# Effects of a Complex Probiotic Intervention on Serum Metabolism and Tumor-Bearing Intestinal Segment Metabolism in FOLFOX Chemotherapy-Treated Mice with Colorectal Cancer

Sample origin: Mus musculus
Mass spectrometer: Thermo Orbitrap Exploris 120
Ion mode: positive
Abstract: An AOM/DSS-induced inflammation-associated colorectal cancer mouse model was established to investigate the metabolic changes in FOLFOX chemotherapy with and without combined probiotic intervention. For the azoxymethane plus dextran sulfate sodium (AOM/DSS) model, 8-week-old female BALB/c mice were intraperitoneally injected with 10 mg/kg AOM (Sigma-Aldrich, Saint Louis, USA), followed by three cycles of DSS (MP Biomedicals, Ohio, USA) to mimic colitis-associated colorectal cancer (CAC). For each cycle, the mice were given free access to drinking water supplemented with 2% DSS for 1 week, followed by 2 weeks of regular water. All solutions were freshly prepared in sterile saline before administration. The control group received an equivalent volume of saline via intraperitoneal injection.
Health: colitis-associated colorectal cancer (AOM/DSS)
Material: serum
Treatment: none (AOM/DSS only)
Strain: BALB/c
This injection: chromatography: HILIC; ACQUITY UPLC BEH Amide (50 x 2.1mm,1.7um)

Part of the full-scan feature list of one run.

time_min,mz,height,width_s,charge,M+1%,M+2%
1.78,140.118,3.6e5,11,-,-,-
1.78,121.301,3.2e5,3,-,-,-
1.78,158.060,2.7e5,7,-,-,-
1.78,130.159,2.7e5,9,-,-,-
1.79,247.107,1.5e6,3,-,-,-
1.79,494.360,1.1e6,6,-,-,-
1.79,118.634,7.4e5,3,-,-,-
1.79,108.055,6.4e5,13,-,-,-
1.79,827.662,6.1e5,9,-,-,-
1.79,584.308,5.8e5,3,-,-,-
1.79,697.524,4.7e5,5,-,-,-
1.79,84.081,3.9e5,51,-,-,-
1.79,118.746,3.9e5,4,-,-,-
1.79,1059.735,3.2e5,3,-,-,-
1.79,118.522,3.1e5,3,-,-,-
1.79,144.982,2.3e5,11,-,-,-
1.81,594.449,2.6e6,6,1,40,-
1.81,831.693,2.0e6,6,1,67,21
1.81,342.264,1.9e6,5,1,22,-
1.81,181.028,1.4e6,13,-,-,-
1.81,1131.824,9.7e5,3,1,49,-
1.81,661.527,9.4e5,7,1,47,-
1.81,1003.709,8.9e5,3,1,74,-
1.81,1129.810,6.0e5,4,-,-,-
1.81,116.191,6.0e5,4,-,-,-
1.81,632.464,4.9e5,5,-,-,-
1.81,366.263,4.2e5,6,-,-,-
1.81,131.094,3.5e5,4,-,-,-
1.81,130.590,3.1e5,3,-,-,-
1.81,116.527,2.6e5,3,-,-,-
1.82,112.050,2.2e6,2,-,-,-
1.82,115.967,1.3e6,3,3,23,-
1.82,1054.690,8.0e5,3,1,86,-
1.82,165.051,7.9e5,12,-,-,-
1.82,116.079,7.3e5,3,-,-,-
1.82,1127.798,6.9e5,3,-,-,-
1.82,1103.796,5.6e5,4,-,-,-
1.82,647.511,4.6e5,5,-,-,-
1.83,829.677,2.0e6,7,1,51,-
1.83,999.679,1.4e6,3,1,59,-
1.83,604.431,1.0e6,5,-,-,-
1.83,115.743,9.2e5,3,-,-,-
1.83,199.001,8.7e5,13,-,-,-
1.83,98.975,5.3e5,7,-,-,-
1.83,534.353,5.1e5,5,-,-,-
1.83,115.855,4.8e5,3,-,-,-
1.83,790.995,4.5e5,3,-,-,-
1.83,226.159,4.5e5,74,-,-,-
1.83,384.273,2.9e5,3,-,-,-
1.84,140.002,2.4e6,11,-,-,-
1.84,975.680,1.4e6,3,-,-,-
1.84,521.383,1.2e6,3,-,-,-
1.84,1051.667,1.2e6,4,1,62,-
1.84,1027.666,8.9e5,3,-,-,-
1.84,1047.642,8.6e5,4,-,-,-
1.84,83.060,7.9e5,13,-,-,-
1.84,532.337,7.8e5,4,-,-,-
1.84,592.435,7.7e5,4,-,-,-
1.84,1099.766,7.4e5,3,1,84,-
1.84,142.035,4.7e5,7,-,-,-
1.85,1038.659,2.3e6,3,-,-,-
1.85,112.964,1.8e6,3,-,-,-
1.85,228.098,1.8e6,4,-,-,-
1.85,596.371,1.6e6,4,1,42,-
1.85,600.400,1.6e6,5,1,52,-
1.85,566.415,1.5e6,4,-,-,-
1.85,598.387,1.5e6,4,1,34,-
1.85,745.586,1.1e6,5,-,-,-
1.85,184.077,1.1e6,5,-,-,-
1.85,578.392,9.3e5,3,-,-,-
1.85,1039.162,8.3e5,3,-,-,-
1.85,786.979,8.1e5,3,-,-,-
1.85,130.086,8.1e5,5,-,-,-
1.85,113.076,8.0e5,3,-,-,-
1.85,576.399,7.4e5,3,-,-,-
1.85,1076.768,7.2e5,5,-,-,-
1.85,1052.165,6.3e5,3,2,115,-
1.85,985.661,5.0e5,3,-,-,-
1.86,1013.655,2.8e6,3,1,61,-
1.86,110.186,2.6e6,3,-,-,-
1.86,997.624,2.3e6,3,-,-,-
1.86,110.298,1.4e6,3,-,-,-
1.86,574.385,1.4e6,4,-,-,-
1.86,1074.660,9.4e5,3,-,-,-
1.86,1050.660,9.1e5,5,-,-,-
1.86,1077.688,9.0e5,9,1,69,-
1.86,747.600,6.9e5,3,-,-,-
1.86,594.486,6.8e5,4,-,-,-
1.86,618.307,6.5e5,4,-,-,-
1.86,1064.166,5.7e5,3,-,-,-
1.86,250.079,3.7e5,3,-,-,-
1.87,118.186,2.9e6,3,-,-,-
1.87,1057.719,2.3e6,3,-,-,-
1.87,115.520,2.3e6,5,-,-,-
1.87,1061.656,2.0e6,5,1,79,-
1.87,497.295,1.9e6,3,-,-,-
1.87,118.298,1.8e6,3,-,-,-
1.87,592.471,1.6e6,4,-,-,-
1.87,989.655,1.6e6,3,-,-,-
1.87,1069.628,1.5e6,3,-,-,-
